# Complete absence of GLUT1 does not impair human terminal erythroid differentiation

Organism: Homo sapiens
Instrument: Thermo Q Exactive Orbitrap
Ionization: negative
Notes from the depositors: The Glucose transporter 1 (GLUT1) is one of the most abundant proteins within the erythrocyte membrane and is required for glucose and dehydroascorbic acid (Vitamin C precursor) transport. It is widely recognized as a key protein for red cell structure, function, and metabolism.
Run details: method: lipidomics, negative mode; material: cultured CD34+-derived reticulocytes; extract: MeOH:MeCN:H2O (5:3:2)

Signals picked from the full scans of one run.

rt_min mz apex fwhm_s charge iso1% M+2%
3.04 145.0858 2.3e4 15 - - -
3.04 156.0655 1.8e4 4 - - -
3.05 846.5868 1.4e5 6 1 47 -
3.05 361.3114 8.0e4 3 - - -
3.05 844.5703 6.1e4 17 - - -
3.05 1151.7068 5.8e4 3 1 85 -
3.05 485.3638 5.4e4 2 - - -
3.05 711.4577 4.3e4 3 - - -
3.05 581.4219 3.2e4 2 - - -
3.05 807.5382 2.7e4 7 - - -
3.05 829.5808 2.2e4 4 - - -
3.05 876.1459 2.0e4 5 - - -
3.05 271.1915 1.9e4 4 - - -
3.05 221.1542 1.9e4 6 - - -
3.05 397.3685 1.8e4 4 - - -
3.05 835.5889 1.6e5 6 1 33 -
3.05 824.5087 1.1e5 3 - - -
3.05 756.5169 1.0e5 9 1 36 -
3.05 1050.6165 8.7e4 3 1 63 -
3.05 799.5345 8.0e4 17 - - -
3.05 985.6055 7.2e4 4 1 72 -
3.05 624.4617 6.4e4 2 - - -
3.05 623.3081 5.9e4 2 - - -
3.05 743.4849 5.4e4 2 - - -
3.05 881.5190 4.7e4 5 - - -
3.05 818.5898 4.4e4 7 - - -
3.05 160.9783 1.9e4 4 - - -
3.06 650.4772 1.4e5 2 1 45 -
3.06 557.4215 6.7e4 3 - - -
3.06 128.0340 1.7e4 3 - - -
3.07 781.5227 1.1e5 14 - - -
3.07 217.1077 1.7e4 4 - - -
3.08 714.5084 1.1e5 4 1 39 -
3.08 742.5031 5.6e4 5 - - -
3.08 881.5748 5.2e4 3 - - -
3.08 976.5805 4.2e4 3 - - -
3.08 215.1283 2.2e4 13 - - -
3.08 211.9287 1.7e4 6 - - -
3.09 840.5764 1.2e5 5 - - -
3.09 882.5868 1.2e5 10 1 48 -
